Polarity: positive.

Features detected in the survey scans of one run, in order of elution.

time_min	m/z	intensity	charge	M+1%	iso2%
17.49	588.549	3.5e1	-	-	-
17.49	662.671	3.3e1	-	-	-
17.49	621.622	3.0e1	-	-	-
17.49	702.857	2.4e1	-	-	-
17.49	553.553	2.3e1	-	-	-
17.49	802.792	2.0e1	-	-	-
17.49	551.533	2.0e1	-	-	-
17.49	482.458	1.7e1	-	-	-
17.50	636.644	5.2e1	-	-	-
17.50	538.538	4.6e1	-	-	-
17.50	605.582	2.8e1	-	-	-
17.50	674.668	2.5e1	-	-	-
17.50	645.623	1.8e1	-	-	-
17.50	689.690	1.7e1	-	-	-
17.50	705.827	1.6e1	-	-	-
17.50	624.644	5.0e1	-	-	-
17.50	548.523	3.0e1	-	-	-
17.50	141.961	2.4e1	-	-	-
17.50	555.571	1.9e1	-	-	-
17.50	598.620	1.9e1	-	-	-
17.50	535.500	1.7e1	-	-	-
17.50	675.660	1.6e1	-	-	-
17.51	620.609	6.1e1	-	-	-
17.51	524.518	4.7e1	1	48	-
17.51	338.345	4.3e1	-	-	-
17.51	623.617	3.0e1	-	-	-
17.51	512.523	3.0e1	-	-	-
17.51	1221.754	1.9e1	-	-	-
17.51	544.480	1.6e1	-	-	-
17.52	632.610	5.3e1	-	-	-
17.52	596.612	4.9e1	-	-	-
17.52	1022.642	4.2e1	-	-	-
17.52	635.629	3.2e1	-	-	-
17.52	522.502	3.1e1	-	-	-
17.52	678.684	2.8e1	-	-	-
17.52	485.274	2.5e1	-	-	-
17.52	565.556	2.3e1	-	-	-
17.52	603.561	2.2e1	-	-	-
17.52	359.242	1.5e1	-	-	-
17.53	524.525	3.8e1	1	44	-
17.53	664.666	3.3e1	-	-	-
17.54	648.640	4.5e1	-	-	-
17.54	568.582	4.2e1	-	-	-
17.54	576.546	4.0e1	-	-	-
17.54	548.516	3.3e1	-	-	-
17.54	638.661	2.9e1	-	-	-
17.54	672.647	2.8e1	-	-	-
17.54	647.641	2.7e1	-	-	-
17.54	612.573	2.1e1	-	-	-
17.54	542.566	1.8e1	-	-	-
17.54	257.140	1.6e1	-	-	-
17.54	773.798	1.5e1	-	-	-
17.55	606.601	6.3e1	-	-	-
17.55	618.599	5.0e1	-	-	-
17.55	582.600	3.7e1	-	-	-
17.55	595.595	3.2e1	-	-	-
17.55	579.561	2.3e1	-	-	-
17.55	690.683	2.2e1	-	-	-
17.55	600.547	2.1e1	-	-	-
17.55	605.594	2.1e1	-	-	-
17.55	414.281	1.7e1	-	-	-
17.55	484.482	1.5e1	-	-	-
17.56	644.613	3.9e1	-	-	-
17.56	630.600	3.4e1	-	-	-
17.56	182.195	3.2e1	-	-	-
17.56	691.716	1.9e1	-	-	-
17.56	684.216	1.4e1	-	-	-
17.56	273.169	5.4e1	-	-	-
17.56	581.588	3.3e1	-	-	-
17.56	215.125	3.2e1	-	-	-
17.56	621.606	3.0e1	-	-	-
17.56	609.619	3.0e1	-	-	-
17.56	304.976	2.7e1	-	-	-
17.56	617.585	2.1e1	-	-	-
17.56	531.390	1.6e1	-	-	-
17.57	606.596	6.5e1	-	-	-
17.57	421.331	2.9e1	-	-	-
17.57	443.333	2.5e1	-	-	-
17.57	626.561	2.1e1	-	-	-
17.58	217.107	2.4e1	-	-	-
17.58	603.571	1.8e1	-	-	-
17.58	513.413	1.6e1	-	-	-
17.58	670.637	1.6e1	-	-	-
17.59	182.192	3.0e1	-	-	-
17.59	645.615	1.8e1	-	-	-
17.60	102.128	3.8e1	-	-	-
17.60	186.153	2.8e1	-	-	-
17.60	598.828	2.2e1	-	-	-
17.60	359.246	1.7e1	-	-	-
17.61	105.956	5.1e1	-	-	-
17.61	229.143	4.5e1	-	-	-
17.61	604.573	3.5e1	-	-	-
17.61	674.668	2.9e1	-	-	-
17.61	591.570	2.1e1	-	-	-
17.61	563.522	2.0e1	-	-	-
17.61	546.504	1.8e1	-	-	-
17.61	902.747	1.8e1	-	-	-
17.61	496.490	1.6e1	-	-	-
17.61	642.609	1.5e1	-	-	-
17.61	508.487	2.3e1	-	-	-
